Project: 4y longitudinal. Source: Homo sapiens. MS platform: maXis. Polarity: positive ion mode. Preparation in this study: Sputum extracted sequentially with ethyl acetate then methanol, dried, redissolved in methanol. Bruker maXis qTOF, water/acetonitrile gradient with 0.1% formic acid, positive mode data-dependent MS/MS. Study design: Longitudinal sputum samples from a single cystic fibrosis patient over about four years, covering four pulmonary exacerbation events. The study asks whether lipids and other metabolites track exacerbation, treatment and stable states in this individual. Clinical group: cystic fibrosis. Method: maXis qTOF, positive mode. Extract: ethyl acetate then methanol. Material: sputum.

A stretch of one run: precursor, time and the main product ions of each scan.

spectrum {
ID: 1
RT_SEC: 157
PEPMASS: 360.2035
#Ion m/z  INTENSITY
244.170  100
244.130  61
320.916  39
130.089  38
213.090  38
226.160  36
254.164  36
243.139  33
327.167  33
171.114  31
}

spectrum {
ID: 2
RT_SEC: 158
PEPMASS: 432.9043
#Ion m/z  INTENSITY
173.092  100
233.152  97
110.071  71
166.056  51
201.089  44
365.366  44
330.922  44
147.114  43
129.103  39
400.189  37
}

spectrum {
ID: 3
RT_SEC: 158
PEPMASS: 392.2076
#Ion m/z  INTENSITY
133.061  100
227.105  73
281.125  67
294.899  65
215.140  61
338.152  60
113.074  49
203.119  48
339.150  46
365.870  45
}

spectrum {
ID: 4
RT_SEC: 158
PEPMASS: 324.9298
#Ion m/z  INTENSITY
129.102  100
262.925  78
239.123  78
136.077  63
262.726  63
234.146  62
237.138  56
192.083  53
251.107  53
276.076  51
}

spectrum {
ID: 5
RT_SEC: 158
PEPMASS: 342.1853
#Ion m/z  INTENSITY
110.073  100
335.678  62
296.913  53
305.862  53
332.139  52
136.080  45
163.072  44
214.132  43
305.887  42
320.399  42
}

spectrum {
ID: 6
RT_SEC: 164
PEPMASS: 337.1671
#Ion m/z  INTENSITY
281.127  100
129.104  60
126.090  53
332.713  37
276.899  36
136.077  36
248.162  31
110.071  31
249.085  30
226.119  29
}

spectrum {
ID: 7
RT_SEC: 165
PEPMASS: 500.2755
#Ion m/z  INTENSITY
369.180  100
240.135  86
129.104  78
132.105  47
365.155  42
381.233  41
341.190  40
243.135  40
352.168  37
195.114  34
}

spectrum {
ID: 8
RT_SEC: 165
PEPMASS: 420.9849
#Ion m/z  INTENSITY
285.146  100
155.083  88
254.163  56
127.086  51
129.101  51
363.859  51
217.094  50
243.134  48
383.837  48
244.131  44
}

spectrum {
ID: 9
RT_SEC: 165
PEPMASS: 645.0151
#Ion m/z  INTENSITY
244.126  100
155.082  80
127.087  55
645.022  51
529.954  43
252.137  41
643.310  39
531.440  38
447.195  37
473.539  36
}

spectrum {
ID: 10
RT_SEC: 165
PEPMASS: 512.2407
#Ion m/z  INTENSITY
110.071  100
116.069  94
230.116  74
203.103  71
199.072  64
440.428  64
438.013  63
367.181  59
244.135  59
316.854  57
}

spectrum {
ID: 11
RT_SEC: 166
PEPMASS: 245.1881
#Ion m/z  INTENSITY
129.105  100
97.991  81
176.091  67
149.105  60
162.915  59
203.914  58
169.063  58
111.093  57
194.945  57
135.028  55
}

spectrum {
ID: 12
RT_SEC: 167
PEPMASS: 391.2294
#Ion m/z  INTENSITY
147.113  100
129.100  83
355.188  83
341.664  82
173.133  78
231.125  67
149.025  66
159.094  65
110.071  63
266.972  61
}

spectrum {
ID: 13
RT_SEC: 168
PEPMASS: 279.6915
#Ion m/z  INTENSITY
253.169  100
129.103  74
120.081  71
119.049  51
198.920  43
183.917  42
234.901  40
226.154  37
254.170  37
137.990  36
}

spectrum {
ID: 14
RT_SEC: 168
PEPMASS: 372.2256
#Ion m/z  INTENSITY
129.103  100
158.095  39
186.089  35
110.074  30
240.134  28
229.117  28
183.113  26
200.138  24
141.066  21
118.086  18
}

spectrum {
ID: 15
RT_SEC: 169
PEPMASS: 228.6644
#Ion m/z  INTENSITY
129.101  100
138.135  33
194.909  32
134.942  31
120.082  31
183.157  28
139.065  24
163.014  20
122.996  19
191.945  19
}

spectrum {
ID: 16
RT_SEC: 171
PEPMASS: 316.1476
#Ion m/z  INTENSITY
308.102  100
110.073  71
129.103  66
305.091  37
120.082  36
253.095  35
310.099  32
225.100  29
285.132  27
308.905  26
}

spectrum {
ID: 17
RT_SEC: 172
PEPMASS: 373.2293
#Ion m/z  INTENSITY
201.124  100
129.102  71
240.135  51
215.143  34
260.199  26
243.170  16
120.080  15
258.145  14
155.081  14
307.209  14
}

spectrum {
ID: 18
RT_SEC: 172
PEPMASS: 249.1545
#Ion m/z  INTENSITY
129.104  100
130.105  32
240.137  31
110.024  28
201.130  26
238.923  21
102.091  21
194.099  21
239.117  20
194.916  20
}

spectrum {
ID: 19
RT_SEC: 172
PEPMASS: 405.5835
#Ion m/z  INTENSITY
129.104  100
240.136  54
136.076  45
381.741  44
120.081  35
382.237  29
299.693  28
145.095  27
308.104  27
132.102  24
}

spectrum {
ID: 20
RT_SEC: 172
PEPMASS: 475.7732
#Ion m/z  INTENSITY
404.736  100
356.214  46
419.110  45
226.123  45
229.122  44
166.095  42
201.124  40
120.081  40
405.241  39
129.099  39
}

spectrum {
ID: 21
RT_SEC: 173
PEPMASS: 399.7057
#Ion m/z  INTENSITY
251.151  100
120.067  92
231.100  63
110.074  54
213.091  52
334.158  46
129.103  42
253.135  37
215.136  36
318.194  34
}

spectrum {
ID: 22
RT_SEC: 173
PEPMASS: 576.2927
#Ion m/z  INTENSITY
576.296  100
157.097  55
321.181  44
348.174  32
380.213  31
528.476  26
476.189  25
477.023  25
495.193  24
377.678  24
}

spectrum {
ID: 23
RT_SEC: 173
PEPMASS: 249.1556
#Ion m/z  INTENSITY
129.104  100
120.080  33
200.951  30
163.963  29
110.073  28
173.075  27
202.971  26
211.949  24
175.041  23
200.059  23
}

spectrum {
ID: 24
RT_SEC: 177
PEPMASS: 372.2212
#Ion m/z  INTENSITY
173.128  100
129.105  88
229.157  65
143.121  30
120.085  30
157.133  30
186.126  30
251.150  29
297.159  28
230.159  26
}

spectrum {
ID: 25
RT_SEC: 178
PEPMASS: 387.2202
#Ion m/z  INTENSITY
155.084  100
291.147  82
147.116  76
120.080  70
129.104  67
227.106  65
317.697  63
110.071  56
266.163  53
299.106  49
}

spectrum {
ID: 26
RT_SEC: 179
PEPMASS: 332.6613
#Ion m/z  INTENSITY
156.078  100
110.073  83
129.102  71
136.076  62
237.127  60
253.134  48
197.131  42
129.066  29
120.080  28
155.081  27
}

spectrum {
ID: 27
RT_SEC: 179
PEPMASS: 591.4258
#Ion m/z  INTENSITY
591.427  100
158.119  34
283.141  34
301.106  33
398.292  27
350.202  27
228.131  26
298.167  22
562.279  22
217.094  22
}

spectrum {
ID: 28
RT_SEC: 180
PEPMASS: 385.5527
#Ion m/z  INTENSITY
147.114  100
215.143  88
216.143  79
110.071  66
143.117  54
263.155  54
195.096  52
309.689  52
209.165  51
262.788  51
}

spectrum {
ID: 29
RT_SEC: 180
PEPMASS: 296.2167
#Ion m/z  INTENSITY
129.104  100
120.084  64
104.054  60
110.074  43
261.106  37
175.086  37
166.087  36
244.107  35
98.097  35
158.116  33
}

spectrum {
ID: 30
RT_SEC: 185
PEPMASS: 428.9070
#Ion m/z  INTENSITY
215.140  100
229.154  76
201.125  73
243.138  44
133.059  44
129.103  37
136.076  34
157.133  31
177.112  29
229.120  27
}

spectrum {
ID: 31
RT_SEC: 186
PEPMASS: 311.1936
#Ion m/z  INTENSITY
235.121  100
157.133  69
166.062  51
110.072  47
129.103  45
207.125  37
181.112  30
209.107  29
130.106  22
120.081  20
}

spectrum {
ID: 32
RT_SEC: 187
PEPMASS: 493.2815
#Ion m/z  INTENSITY
166.088  100
172.109  63
115.087  55
171.113  44
188.141  35
306.148  33
120.081  30
198.089  29
289.121  20
363.165  17
}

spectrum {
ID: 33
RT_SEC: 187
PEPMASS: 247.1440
#Ion m/z  INTENSITY
120.081  100
113.073  46
173.930  21
167.043  19
166.086  18
171.112  17
129.099  16
172.111  16
149.063  14
205.092  13
}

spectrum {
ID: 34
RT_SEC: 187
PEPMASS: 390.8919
#Ion m/z  INTENSITY
273.182  100
229.157  88
129.103  72
114.091  48
120.067  46
132.102  39
261.116  36
274.161  36
358.202  35
120.083  34
}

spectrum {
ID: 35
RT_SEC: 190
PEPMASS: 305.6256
#Ion m/z  INTENSITY
120.080  100
267.106  97
299.090  80
271.099  78
297.117  73
281.082  72
182.067  68
102.055  67
257.073  62
285.112  62
}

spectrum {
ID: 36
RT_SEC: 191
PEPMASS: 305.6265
#Ion m/z  INTENSITY
120.081  100
263.906  62
303.123  61
195.127  56
211.104  56
293.096  52
112.039  52
227.097  48
248.059  48
173.103  48
}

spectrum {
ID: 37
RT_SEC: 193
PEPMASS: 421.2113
#Ion m/z  INTENSITY
136.076  100
129.104  65
173.129  59
188.072  52
186.125  48
120.083  46
201.125  46
166.087  34
215.143  27
187.111  27
}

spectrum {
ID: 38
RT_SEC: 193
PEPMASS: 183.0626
#Ion m/z  INTENSITY
133.980  100
115.968  72
140.960  61
124.976  49
154.957  49
97.966  45
174.991  37
116.970  33
98.954  32
170.968  28
}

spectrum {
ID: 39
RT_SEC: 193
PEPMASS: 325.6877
#Ion m/z  INTENSITY
120.082  100
226.157  76
288.202  76
166.087  52
209.133  46
149.058  42
253.165  40
121.083  40
227.155  36
305.166  35
}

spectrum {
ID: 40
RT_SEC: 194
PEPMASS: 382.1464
#Ion m/z  INTENSITY
106.066  100
160.044  94
136.078  78
127.052  64
201.065  52
170.066  51
227.120  48
110.069  47
216.065  45
183.145  44
}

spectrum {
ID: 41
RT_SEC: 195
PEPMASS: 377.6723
#Ion m/z  INTENSITY
187.147  100
136.079  51
310.144  48
294.897  43
333.142  34
110.071  32
230.155  32
120.081  31
166.088  29
317.151  27
}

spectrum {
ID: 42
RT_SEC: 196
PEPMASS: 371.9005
#Ion m/z  INTENSITY
143.118  100
136.078  100
157.133  79
171.114  63
132.102  61
185.131  61
120.081  49
129.104  49
233.130  47
243.135  47
}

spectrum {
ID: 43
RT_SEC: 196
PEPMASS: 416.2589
#Ion m/z  INTENSITY
173.130  100
219.137  77
201.126  63
200.142  53
247.129  44
110.077  35
187.066  29
228.129  29
129.099  28
171.111  27
}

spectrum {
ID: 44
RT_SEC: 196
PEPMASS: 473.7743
#Ion m/z  INTENSITY
201.124  100
272.164  59
363.197  38
173.128  36
274.178  33
132.103  26
363.692  26
343.198  24
120.080  23
273.170  23
}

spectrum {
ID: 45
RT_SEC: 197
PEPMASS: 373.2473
#Ion m/z  INTENSITY
189.126  100
157.135  86
143.118  65
129.104  55
229.162  49
171.111  45
343.154  43
132.102  40
136.077  38
185.130  37
}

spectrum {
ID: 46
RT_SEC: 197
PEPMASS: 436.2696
#Ion m/z  INTENSITY
322.138  100
201.121  76
226.115  76
121.091  74
120.079  73
349.112  71
214.116  70
251.148  63
349.186  63
427.679  63
}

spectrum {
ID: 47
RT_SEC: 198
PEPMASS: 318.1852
#Ion m/z  INTENSITY
188.075  100
120.081  95
278.909  78
218.110  50
257.079  46
260.907  45
159.089  41
271.197  40
272.900  39
228.049  36
}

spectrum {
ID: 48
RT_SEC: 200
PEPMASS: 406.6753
#Ion m/z  INTENSITY
120.082  100
319.897  64
249.121  54
341.134  48
287.196  47
129.107  46
312.905  44
128.110  43
136.075  41
226.153  41
}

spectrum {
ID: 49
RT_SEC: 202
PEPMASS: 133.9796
#Ion m/z  INTENSITY
116.932  100
106.962  92
133.977  69
124.975  63
115.970  58
117.935  52
110.975  47
106.062  37
97.963  36
120.947  29
}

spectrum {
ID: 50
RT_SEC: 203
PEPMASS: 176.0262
#Ion m/z  INTENSITY
108.043  100
155.017  97
138.954  96
156.011  84
156.962  72
137.002  56
129.095  43
154.960  41
121.092  41
173.021  37
}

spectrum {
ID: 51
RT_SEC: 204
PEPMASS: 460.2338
#Ion m/z  INTENSITY
118.086  100
129.103  69
159.092  64
233.116  60
130.064  51
120.080  45
187.107  38
254.059  35
246.116  31
330.189  31
}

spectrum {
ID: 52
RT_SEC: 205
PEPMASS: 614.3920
#Ion m/z  INTENSITY
341.187  100
384.224  99
313.189  90
185.130  71
129.103  45
157.134  45
271.179  42
299.174  41
240.134  41
392.242  39
}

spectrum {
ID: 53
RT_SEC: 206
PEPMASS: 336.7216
#Ion m/z  INTENSITY
143.119  100
240.137  45
129.103  45
120.082  44
144.120  27
274.115  27
260.201  26
310.915  25
241.134  25
298.157  25
}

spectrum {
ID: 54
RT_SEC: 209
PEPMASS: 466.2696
#Ion m/z  INTENSITY
171.119  100
334.860  81
302.159  76
166.083  72
203.082  70
370.886  70
272.166  68
338.872  61
215.139  60
237.123  59
}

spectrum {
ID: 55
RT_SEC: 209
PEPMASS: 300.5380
#Ion m/z  INTENSITY
290.899  100
260.196  93
143.117  88
120.082  82
242.189  67
254.070  65
226.100  60
294.969  55
190.135  54
220.071  54
}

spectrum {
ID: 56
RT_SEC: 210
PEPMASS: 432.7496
#Ion m/z  INTENSITY
175.071  100
203.066  80
129.100  74
201.124  49
204.070  44
286.139  44
260.092  44
130.088  43
166.087  43
157.061  43
}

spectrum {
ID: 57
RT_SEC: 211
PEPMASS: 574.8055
#Ion m/z  INTENSITY
502.774  100
503.279  73
216.098  64
187.107  42
406.243  41
503.780  39
185.089  39
120.082  39
215.143  39
166.088  37
}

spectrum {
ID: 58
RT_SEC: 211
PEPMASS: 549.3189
#Ion m/z  INTENSITY
129.100  100
245.188  85
263.138  56
418.228  55
132.101  53
253.173  52
514.207  45
229.111  44
501.248  44
443.545  41
}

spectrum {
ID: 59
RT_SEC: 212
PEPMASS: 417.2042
#Ion m/z  INTENSITY
110.072  100
120.082  95
252.147  87
263.143  85
264.149  73
129.105  69
389.165  69
407.178  61
406.179  56
278.128  49
}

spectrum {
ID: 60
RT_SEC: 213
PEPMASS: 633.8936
#Ion m/z  INTENSITY
132.101  100
570.240  66
633.894  62
415.213  55
503.304  54
396.201  51
215.142  50
467.754  50
305.215  47
406.704  47
}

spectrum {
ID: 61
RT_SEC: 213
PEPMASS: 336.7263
#Ion m/z  INTENSITY
299.223  100
327.229  68
327.208  65
312.915  50
214.131  46
290.108  34
244.928  33
277.828  33
330.650  32
215.078  32
}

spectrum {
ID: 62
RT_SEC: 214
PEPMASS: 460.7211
#Ion m/z  INTENSITY
233.151  100
263.141  67
199.180  48
328.226  44
227.178  42
441.312  29
225.100  25
120.082  23
215.140  19
356.220  19
}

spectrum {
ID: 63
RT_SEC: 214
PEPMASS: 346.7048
#Ion m/z  INTENSITY
201.125  100
261.914  43
120.080  43
242.927  42
249.154  32
260.117  32
213.933  32
147.117  31
215.896  31
292.143  30
}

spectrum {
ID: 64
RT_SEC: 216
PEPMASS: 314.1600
#Ion m/z  INTENSITY
286.138  100
173.132  95
120.078  80
305.146  72
255.881  69
276.920  69
296.917  68
214.922  64
294.921  63
270.126  62
}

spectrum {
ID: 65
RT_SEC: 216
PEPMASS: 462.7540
#Ion m/z  INTENSITY
462.755  100
413.224  63
207.112  52
235.109  45
231.169  38
404.712  29
216.148  28
173.128  26
453.740  26
348.192  24
}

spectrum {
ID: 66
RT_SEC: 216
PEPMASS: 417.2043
#Ion m/z  INTENSITY
398.204  100
120.079  70
349.885  59
300.357  57
320.900  53
364.137  48
255.111  47
386.250  47
264.151  46
316.726  46
}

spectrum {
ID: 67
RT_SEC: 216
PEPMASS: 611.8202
#Ion m/z  INTENSITY
554.789  100
297.193  81
472.265  80
444.261  75
611.821  72
473.331  66
187.145  64
554.289  62
489.289  60
322.837  56
}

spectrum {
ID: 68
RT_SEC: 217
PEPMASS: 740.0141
#Ion m/z  INTENSITY
279.135  100
229.158  21
280.141  18
674.249  18
203.106  17
662.815  17
623.448  16
641.969  16
737.512  16
631.729  15
}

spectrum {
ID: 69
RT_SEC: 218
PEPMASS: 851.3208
#Ion m/z  INTENSITY
229.156  100
851.323  46
230.155  37
813.340  26
803.355  25
802.345  24
397.038  24
752.453  23
484.209  22
157.097  22
}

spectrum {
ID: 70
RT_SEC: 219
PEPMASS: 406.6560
#Ion m/z  INTENSITY
328.135  100
350.114  89
136.076  66
341.106  64
333.125  63
130.051  62
127.086  59
329.122  55
132.104  51
316.154  48
}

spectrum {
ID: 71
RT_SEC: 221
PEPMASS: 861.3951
#Ion m/z  INTENSITY
861.399  100
699.330  34
229.155  30
692.683  25
719.472  25
844.162  25
852.608  24
739.663  23
776.450  23
318.056  23
}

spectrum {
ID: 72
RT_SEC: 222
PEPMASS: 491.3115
#Ion m/z  INTENSITY
315.134  100
284.125  97
102.054  95
244.096  95
420.771  82
441.165  81
129.101  76
203.140  73
285.128  72
115.050  65
}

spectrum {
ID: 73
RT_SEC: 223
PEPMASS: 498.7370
#Ion m/z  INTENSITY
182.082  100
136.078  95
272.140  79
110.071  77
201.123  72
165.056  65
496.232  60
263.143  60
497.225  54
376.843  53
}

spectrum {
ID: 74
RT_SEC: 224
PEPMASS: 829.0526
#Ion m/z  INTENSITY
583.322  100
244.130  95
666.290  79
713.421  75
229.157  69
442.222  66
667.300  65
686.704  62
826.374  59
205.086  58
}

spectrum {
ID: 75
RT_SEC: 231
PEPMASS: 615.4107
#Ion m/z  INTENSITY
120.080  100
260.198  85
243.136  70
136.075  65
556.325  60
467.767  52
166.088  51
129.099  49
186.127  49
502.715  49
}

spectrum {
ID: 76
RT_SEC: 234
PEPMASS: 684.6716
#Ion m/z  INTENSITY
263.141  100
562.449  84
543.784  79
558.256  79
606.720  77
635.255  77
648.942  76
159.109  74
387.859  74
631.254  73
}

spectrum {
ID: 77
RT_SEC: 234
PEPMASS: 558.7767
#Ion m/z  INTENSITY
558.776  100
229.158  44
233.154  38
508.824  36
514.234  34
550.870  33
129.103  32
475.197  32
416.849  31
501.323  31
}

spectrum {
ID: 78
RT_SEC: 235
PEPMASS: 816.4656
#Ion m/z  INTENSITY
614.341  100
816.466  88
428.252  56
727.420  52
596.322  44
615.334  33
517.304  33
410.251  32
597.320  31
501.241  31
}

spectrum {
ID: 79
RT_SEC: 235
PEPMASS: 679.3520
#Ion m/z  INTENSITY
263.142  100
580.322  36
444.736  34
570.289  34
459.748  33
448.734  31
534.794  31
665.354  29
533.304  28
532.725  27
}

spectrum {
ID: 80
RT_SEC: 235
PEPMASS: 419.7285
#Ion m/z  INTENSITY
159.094  100
170.061  96
187.087  76
339.199  49
411.214  43
272.178  36
200.149  23
228.142  21
353.248  21
342.402  20
}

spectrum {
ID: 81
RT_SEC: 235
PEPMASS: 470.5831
#Ion m/z  INTENSITY
132.100  100
424.745  35
183.156  34
372.893  34
225.099  33
155.078  32
424.715  32
428.848  32
318.858  31
392.136  30
}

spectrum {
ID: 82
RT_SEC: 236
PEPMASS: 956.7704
#Ion m/z  INTENSITY
407.190  100
872.587  52
709.843  43
812.506  40
718.880  40
840.772  39
956.757  39
536.268  38
182.091  38
227.115  38
}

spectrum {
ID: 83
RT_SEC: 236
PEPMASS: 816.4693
#Ion m/z  INTENSITY
614.336  100
615.340  72
816.461  67
597.324  57
428.260  54
300.170  50
517.303  48
483.237  46
586.342  38
616.332  38
}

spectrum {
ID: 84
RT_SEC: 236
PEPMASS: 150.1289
#Ion m/z  INTENSITY
135.105  100
134.097  39
120.082  38
150.128  17
118.065  17
121.098  13
107.085  12
116.932  12
97.993  10
103.057  9
}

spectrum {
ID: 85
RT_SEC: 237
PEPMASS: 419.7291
#Ion m/z  INTENSITY
170.063  100
255.162  42
285.856  40
132.085  39
358.018  39
333.337  37
391.096  36
333.104  36
384.387  36
256.158  35
}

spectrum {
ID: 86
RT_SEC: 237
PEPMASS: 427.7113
#Ion m/z  INTENSITY
392.190  100
405.197  73
329.848  66
207.129  64
326.150  64
345.769  62
400.348  62
298.958  62
188.072  58
315.781  58
}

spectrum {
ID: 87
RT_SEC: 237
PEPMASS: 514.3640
#Ion m/z  INTENSITY
136.076  100
231.167  75
182.081  74
199.186  72
120.081  70
382.162  68
284.198  66
228.133  65
229.120  60
487.178  51
}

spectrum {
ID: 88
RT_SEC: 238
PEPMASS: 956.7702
#Ion m/z  INTENSITY
138.058  100
821.693  73
834.390  73
820.194  70
876.241  70
812.381  66
853.620  64
870.043  62
772.489  61
850.303  59
}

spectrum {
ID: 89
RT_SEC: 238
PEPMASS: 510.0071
#Ion m/z  INTENSITY
388.897  100
466.794  41
370.885  41
199.183  40
328.151  40
440.354  39
447.224  38
416.817  38
356.904  37
361.820  37
}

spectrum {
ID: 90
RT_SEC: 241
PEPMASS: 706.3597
#Ion m/z  INTENSITY
603.328  100
143.117  88
427.208  71
602.287  71
277.118  63
502.242  61
302.160  60
644.010  60
216.151  58
465.677  56
}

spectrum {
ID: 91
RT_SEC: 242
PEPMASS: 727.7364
#Ion m/z  INTENSITY
215.140  100
187.146  47
216.145  33
188.147  22
490.223  22
482.931  21
132.993  19
330.168  18
585.417  18
587.304  16
}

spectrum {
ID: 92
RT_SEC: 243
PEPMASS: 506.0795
#Ion m/z  INTENSITY
215.139  100
370.885  82
409.418  66
339.254  60
446.677  57
447.153  57
347.214  56
367.910  56
387.879  54
159.092  54
}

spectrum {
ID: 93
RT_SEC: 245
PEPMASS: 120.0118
#Ion m/z  INTENSITY
106.064  100
112.938  90
97.932  73
105.069  61
}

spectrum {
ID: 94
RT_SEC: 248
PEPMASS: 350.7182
#Ion m/z  INTENSITY
201.124  100
229.121  73
242.152  49
302.892  47
202.129  44
313.913  38
195.138  35
239.912  35
215.163  35
331.212  34
}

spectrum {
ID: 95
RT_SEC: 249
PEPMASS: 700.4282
#Ion m/z  INTENSITY
342.204  100
359.232  95
229.117  84
470.268  72
242.151  66
201.127  55
355.232  48
425.260  38
383.239  35
472.323  33
}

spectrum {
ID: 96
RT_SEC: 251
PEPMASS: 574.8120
#Ion m/z  INTENSITY
574.815  100
525.276  31
440.198  24
496.363  22
201.125  21
375.885  19
541.271  19
299.123  19
515.806  18
428.840  18
}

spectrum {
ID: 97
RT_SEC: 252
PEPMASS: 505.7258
#Ion m/z  INTENSITY
505.726  100
456.192  51
427.204  25
433.196  16
245.194  16
130.051  14
391.371  14
427.250  14
383.655  14
369.690  12
}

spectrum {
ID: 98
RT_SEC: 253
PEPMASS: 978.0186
#Ion m/z  INTENSITY
116.077  100
940.503  90
939.752  89
644.028  82
279.123  77
503.223  75
729.447  75
959.962  75
386.254  72
978.029  72
}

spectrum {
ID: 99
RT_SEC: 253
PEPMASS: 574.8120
#Ion m/z  INTENSITY
574.808  100
525.784  41
412.347  32
521.253  27
144.121  26
525.288  24
472.267  24
183.038  23
166.087  23
443.172  23
}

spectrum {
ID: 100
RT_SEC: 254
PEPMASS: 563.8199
#Ion m/z  INTENSITY
351.706  100
159.089  93
507.500  90
312.164  79
449.234  74
409.249  69
407.871  55
493.750  55
129.105  54
379.672  54
}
